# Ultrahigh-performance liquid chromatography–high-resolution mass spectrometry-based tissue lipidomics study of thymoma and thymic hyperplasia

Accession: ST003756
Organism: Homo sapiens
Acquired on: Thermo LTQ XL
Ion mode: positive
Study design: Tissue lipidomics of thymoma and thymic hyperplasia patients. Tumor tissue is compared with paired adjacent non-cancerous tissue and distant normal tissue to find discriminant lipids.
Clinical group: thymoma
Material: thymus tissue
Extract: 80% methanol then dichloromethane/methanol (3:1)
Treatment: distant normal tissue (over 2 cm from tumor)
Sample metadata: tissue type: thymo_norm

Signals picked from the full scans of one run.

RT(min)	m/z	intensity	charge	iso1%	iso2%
16.86	855.680	4.6e3	-	-	-
16.86	890.779	4.2e3	-	-	-
16.86	116.081	3.6e3	-	-	-
16.86	880.830	3.3e3	-	-	-
16.88	117.138	6.1e4	-	-	-
16.88	324.216	4.5e4	1	16	-
16.88	138.054	1.7e4	-	-	-
16.88	352.247	5.1e3	-	-	-
16.88	464.372	4.8e3	-	-	-
16.88	301.140	3.4e3	-	-	-
16.89	929.752	1.2e4	1	64	-
16.89	282.279	7.6e3	-	-	-
16.89	100.111	6.9e3	-	-	-
16.89	112.075	6.4e3	-	-	-
16.89	151.096	4.7e3	-	-	-
16.89	829.665	4.6e3	-	-	-
16.89	228.195	4.0e3	-	-	-
16.91	100.202	4.5e4	-	-	-
16.91	834.723	4.1e3	-	-	-
16.91	709.514	3.2e3	-	-	-
16.93	852.789	1.6e4	-	-	-
16.94	359.370	4.7e3	-	-	-
16.96	103.316	4.2e4	-	-	-
16.96	900.942	1.7e4	-	-	-
16.96	828.712	7.9e3	-	-	-
16.97	874.698	4.7e4	-	-	-
16.97	904.798	2.2e4	-	-	-
16.97	875.953	1.5e4	-	-	-
16.97	918.808	1.5e4	1	59	-
16.97	944.826	1.0e4	-	-	-
16.97	942.824	9.0e3	-	-	-
16.97	222.043	8.7e3	-	-	-
16.99	876.767	6.0e4	-	-	-
16.99	902.784	5.2e4	-	-	-
16.99	196.767	4.7e4	-	-	-
16.99	225.203	2.6e4	2	32	-
16.99	198.645	2.0e4	-	-	-
16.99	601.465	1.8e4	-	-	-
16.99	794.584	1.7e4	-	-	-
16.99	869.700	1.6e4	-	-	-
16.99	225.453	1.5e4	-	-	-
16.99	952.810	1.5e4	-	-	-
16.99	874.528	1.4e4	2	112	-
16.99	875.603	1.4e4	3	116	-
16.99	218.824	1.3e4	-	-	-
16.99	874.500	1.1e4	2	150	-
16.99	196.687	1.1e4	-	-	-
16.99	875.125	1.1e4	-	-	-
16.99	874.422	1.0e4	-	-	-
16.99	875.215	9.9e3	-	-	-
16.99	256.175	7.0e3	-	-	-
17.00	218.699	4.7e4	2	22	-
17.00	283.741	4.1e4	-	-	-
17.00	218.950	2.4e4	-	-	-
17.00	198.648	2.3e4	-	-	-
17.00	429.208	2.1e4	-	-	-
17.00	198.652	2.0e4	-	-	-
17.00	915.806	1.8e4	1	90	-
17.00	875.646	1.6e4	-	-	-
17.00	874.410	1.3e4	-	-	-
17.00	928.866	1.3e4	-	-	-
17.00	221.915	1.2e4	-	-	-
17.00	198.656	1.2e4	-	-	-
17.00	875.160	1.2e4	2	142	-
17.00	822.722	1.1e4	-	-	-
17.00	875.064	1.1e4	-	-	-
17.00	827.709	1.1e4	-	-	-
17.00	1142.269	9.4e3	-	-	-
17.00	923.733	9.0e3	-	-	-
17.00	190.760	8.5e3	-	-	-
17.00	524.456	8.1e3	-	-	-
17.00	755.215	6.9e3	-	-	-
17.00	212.446	5.5e3	-	-	-
17.02	196.763	3.9e4	-	-	-
17.02	198.650	3.1e4	-	-	-
17.02	849.750	3.0e4	-	-	-
17.02	825.760	2.8e4	-	-	-
17.02	929.859	2.7e4	-	-	-
17.02	900.932	2.1e4	1	75	-
17.02	900.664	2.1e4	-	-	-
17.02	965.714	1.8e4	-	-	-
17.02	875.074	1.8e4	-	-	-
17.02	102.981	1.8e4	-	-	-
17.02	958.875	1.6e4	1	71	-
17.02	875.175	1.6e4	-	-	-
17.02	941.823	1.4e4	-	-	-
17.02	618.058	1.3e4	-	-	-
17.02	852.777	1.2e4	-	-	-
17.02	601.479	1.2e4	-	-	-
17.02	212.195	1.1e4	-	-	-
17.02	241.430	1.0e4	-	-	-
17.02	315.338	9.8e3	-	-	-
17.02	198.660	7.6e3	-	-	-
17.02	198.664	5.6e3	-	-	-
17.03	895.711	4.8e4	1	63	26
17.03	874.891	4.7e4	1	66	-
17.03	874.671	4.6e4	1	61	-
17.03	273.493	3.6e4	-	-	-
17.03	900.910	2.6e4	-	-	-
17.03	875.695	2.4e4	1	41	-
